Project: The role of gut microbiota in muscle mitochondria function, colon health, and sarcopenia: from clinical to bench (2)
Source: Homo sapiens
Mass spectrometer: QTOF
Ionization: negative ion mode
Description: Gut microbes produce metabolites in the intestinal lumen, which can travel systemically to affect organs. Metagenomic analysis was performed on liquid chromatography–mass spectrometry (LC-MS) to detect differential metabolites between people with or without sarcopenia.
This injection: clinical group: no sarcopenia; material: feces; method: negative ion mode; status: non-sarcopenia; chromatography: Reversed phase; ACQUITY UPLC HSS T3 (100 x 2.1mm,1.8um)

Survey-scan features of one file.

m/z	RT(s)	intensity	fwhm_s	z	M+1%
134.894	663	8.1e4	5	1	7
158.939	663	1.6e4	10	-	-
132.900	663	2.4e3	6	-	-
161.914	663	6.0e3	39	-	-
113.989	692	1.8e3	167	-	-
134.894	694	4.2e4	6	1	8
68.996	699	9.7e3	176	-	-
384.934	699	2.3e3	166	-	-
378.917	700	2.5e3	135	-	-
362.939	705	4.8e3	178	-	-
498.914	705	2.8e3	188	-	-
248.960	711	8.7e3	172	-	-
281.247	711	3.1e3	13	1	23
112.986	713	1.2e5	178	-	-
1034.990	713	7.7e4	303	-	-
154.973	718	6.5e3	210	-	-
1035.990	720	7.1e3	303	-	-
158.939	724	2.3e4	3	1	10
146.966	724	2.3e3	3	-	-
114.949	724	2.1e3	3	-	-
116.929	725	1.1e5	2	-	-
99.926	725	1.6e4	3	1	10
117.929	725	9.2e3	2	-	-
114.934	725	3.3e3	2	-	-
118.927	725	2.3e3	2	-	-
61.989	725	2.0e3	2	-	-
143.991	725	3.0e3	2	-	-
469.028	726	4.6e3	1	-	-
194.989	726	2.3e3	2	-	-
141.017	726	1.1e5	2	1	3
417.321	726	2.9e4	5	1	18
59.015	726	1.7e4	2	-	-
305.022	726	1.3e4	2	-	-
387.025	726	1.0e4	2	-	-
223.020	726	7.1e3	2	-	-
281.248	726	2.3e3	4	1	26
118.919	727	4.2e4	2	-	-
102.924	727	2.0e3	2	-	-
393.277	728	3.1e3	2	1	22
283.028	728	2.3e3	2	-	-
201.025	728	2.6e4	3	1	15
299.005	728	4.1e3	9	-	-
359.014	729	1.7e4	3	1	20
343.036	729	8.3e3	2	1	36
378.983	729	4.3e3	4	1	18
517.002	729	4.1e3	3	1	26
456.994	729	2.8e3	6	1	14
217.003	730	1.7e5	6	1	3
374.992	730	6.1e4	4	1	7
532.980	730	1.6e4	3	1	11
173.013	730	7.8e3	6	-	-
392.964	730	7.0e3	4	1	14
690.968	730	4.3e3	3	1	16
550.953	730	3.0e3	3	1	19
614.983	730	2.3e3	4	1	20
220.996	730	1.9e3	6	-	-
234.975	731	1.6e4	5	1	6
410.936	731	3.0e3	4	1	17
980.013	736	1.9e3	16	1	26
219.978	738	2.6e3	11	-	-
192.958	739	2.8e3	11	-	-
257.819	741	3.1e3	2	-	-
219.848	741	3.1e3	2	-	-
255.822	741	2.6e3	2	-	-
153.868	742	2.6e3	9	-	-
155.865	742	2.1e3	9	-	-
134.894	742	4.4e3	10	1	10
197.808	743	4.0e4	6	-	-
195.811	743	3.3e4	20	-	-
99.926	743	1.9e4	12	-	-
199.805	743	1.7e4	20	-	-
160.842	743	1.6e4	20	-	-
162.839	743	1.4e4	20	-	-
164.837	743	4.5e3	7	-	-
116.929	743	1.3e5	10	-	-
117.929	744	1.0e4	11	-	-
114.934	744	3.9e3	13	-	-
118.927	744	2.5e3	13	-	-
201.802	744	2.2e3	22	-	-
100.926	744	1.8e3	13	-	-
209.949	745	4.3e3	6	1	19
225.926	745	2.2e3	15	-	-
243.899	746	2.8e3	5	-	-
221.850	755	2.8e3	14	-	-
219.851	756	3.2e3	15	-	-
141.868	756	2.1e3	12	-	-
292.895	763	2.5e3	17	-	-
330.842	763	1.8e3	16	-	-
254.949	763	1.9e3	26	-	-
232.874	764	3.1e3	19	-	-
79.958	764	3.6e4	17	-	-
96.961	765	8.4e5	18	-	-
216.909	765	4.1e3	19	-	-
97.960	765	3.8e3	17	-	-
254.856	765	2.0e3	29	-	-
194.928	766	6.8e3	27	-	-
98.957	766	2.3e4	17	-	-
247.839	769	4.1e3	25	1	15
